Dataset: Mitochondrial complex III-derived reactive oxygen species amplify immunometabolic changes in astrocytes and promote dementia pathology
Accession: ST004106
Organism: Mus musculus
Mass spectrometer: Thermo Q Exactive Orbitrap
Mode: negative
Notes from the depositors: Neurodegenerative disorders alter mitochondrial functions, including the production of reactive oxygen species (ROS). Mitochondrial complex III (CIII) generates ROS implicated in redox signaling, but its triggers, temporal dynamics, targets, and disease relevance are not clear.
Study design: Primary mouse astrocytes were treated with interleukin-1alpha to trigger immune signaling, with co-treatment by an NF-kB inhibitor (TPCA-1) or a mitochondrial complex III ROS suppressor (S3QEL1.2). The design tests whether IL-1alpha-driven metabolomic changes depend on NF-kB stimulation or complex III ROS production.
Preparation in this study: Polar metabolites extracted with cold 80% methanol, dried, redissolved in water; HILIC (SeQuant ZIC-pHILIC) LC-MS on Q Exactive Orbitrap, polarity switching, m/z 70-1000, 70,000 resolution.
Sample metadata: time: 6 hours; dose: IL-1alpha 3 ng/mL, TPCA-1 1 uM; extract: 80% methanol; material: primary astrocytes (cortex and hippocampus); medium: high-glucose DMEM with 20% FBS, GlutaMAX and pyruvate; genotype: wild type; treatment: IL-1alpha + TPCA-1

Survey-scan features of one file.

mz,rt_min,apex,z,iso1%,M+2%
238.901,14.67,5.2e4,-,-,-
254.991,14.67,4.5e4,-,-,-
152.046,14.67,3.9e4,-,-,-
121.040,14.67,3.3e4,-,-,-
274.472,14.67,3.0e4,-,-,-
194.901,14.67,2.7e4,-,-,-
563.967,14.69,3.1e5,1,20,13
282.479,14.69,1.5e5,2,17,-
601.921,14.69,1.0e5,1,33,-
503.959,14.69,5.8e4,-,-,-
623.904,14.69,5.6e4,-,-,-
414.857,14.69,2.8e4,-,-,-
699.898,14.71,7.1e4,-,-,-
579.953,14.71,4.4e4,-,-,-
585.949,14.71,4.2e4,-,-,-
377.012,14.71,3.8e4,-,-,-
98.967,14.73,8.5e4,-,-,-
721.881,14.73,4.3e4,-,-,-
156.925,14.73,2.8e4,-,-,-
151.051,14.75,5.8e4,-,-,-
290.967,14.75,4.5e4,-,-,-
202.029,14.75,3.8e4,-,-,-
200.961,14.75,3.4e4,-,-,-
363.035,14.75,2.7e4,-,-,-
312.942,14.77,5.9e4,-,-,-
296.982,14.77,4.8e4,-,-,-
260.475,14.77,3.5e4,-,-,-
339.992,14.77,3.5e4,-,-,-
168.999,14.80,2.8e5,1,12,20
372.970,14.80,1.7e5,-,-,-
408.942,14.80,1.0e5,1,23,-
290.945,14.80,8.9e4,-,-,-
184.954,14.80,8.5e4,-,-,-
330.952,14.80,6.2e4,-,-,-
371.974,14.80,5.7e4,-,-,-
217.016,14.80,5.2e4,-,-,-
254.999,14.80,3.6e4,-,-,-
88.012,14.80,2.6e4,-,-,-
236.056,14.80,2.6e4,-,-,-
332.948,14.82,8.3e4,-,-,-
114.936,14.82,4.3e4,-,-,-
229.020,14.82,3.7e4,-,-,-
250.986,14.82,3.1e4,-,-,-
310.966,14.84,1.7e5,-,-,-
293.997,14.84,1.4e5,-,-,-
213.001,14.84,6.9e4,-,-,-
408.955,14.84,6.4e4,-,-,-
332.960,14.84,4.5e4,-,-,-
312.954,14.84,2.8e4,-,-,-
191.034,14.86,6.5e4,-,-,-
430.924,14.86,5.8e4,-,-,-
373.971,14.86,2.9e4,-,-,-
450.948,14.86,2.8e4,-,-,-
149.036,14.86,2.7e4,-,-,-
143.054,14.86,2.5e4,-,-,-
85.029,14.88,3.2e5,-,-,-
191.027,14.88,2.7e5,1,8,-
310.978,14.88,1.6e5,-,-,-
191.088,14.88,6.1e4,-,-,-
510.845,14.88,3.2e4,-,-,-
312.963,14.88,3.1e4,-,-,-
296.990,14.88,2.7e4,-,-,-
528.901,14.88,2.6e4,-,-,-
506.918,14.90,4.1e4,-,-,-
412.882,14.92,1.3e5,-,-,-
268.997,14.92,1.0e5,-,-,-
154.928,14.92,8.5e4,-,-,-
225.999,14.92,7.2e4,-,-,-
532.826,14.92,3.4e4,-,-,-
189.040,14.92,2.9e4,-,-,-
292.923,14.95,2.1e5,-,-,-
171.066,14.95,6.8e4,-,-,-
368.999,14.95,5.5e4,-,-,-
203.029,14.95,4.3e4,-,-,-
173.001,14.95,3.2e4,-,-,-
191.044,14.97,2.8e4,-,-,-
434.864,14.99,7.8e4,-,-,-
217.003,14.99,6.6e4,-,-,-
156.005,14.99,4.0e4,-,-,-
191.039,14.99,2.9e4,-,-,-
314.905,15.01,3.3e5,-,-,-
418.877,15.01,3.1e4,-,-,-
356.861,15.03,6.0e4,-,-,-
96.966,15.03,4.3e4,-,-,-
336.887,15.05,1.6e5,-,-,-
175.025,15.05,9.2e4,-,-,-
456.847,15.05,4.2e4,-,-,-
404.053,15.05,3.4e4,-,-,-
352.861,15.05,3.0e4,-,-,-
412.869,15.08,1.4e5,-,-,-
434.851,15.08,9.7e4,-,-,-
205.035,15.08,7.5e4,-,-,-
454.838,15.08,3.7e4,-,-,-
396.853,15.08,3.3e4,-,-,-
304.060,15.08,3.1e4,-,-,-
436.839,15.08,2.8e4,-,-,-
185.118,15.10,2.8e4,-,-,-
276.895,15.12,6.8e4,-,-,-
338.048,15.12,3.5e4,-,-,-
358.869,15.12,2.8e4,-,-,-
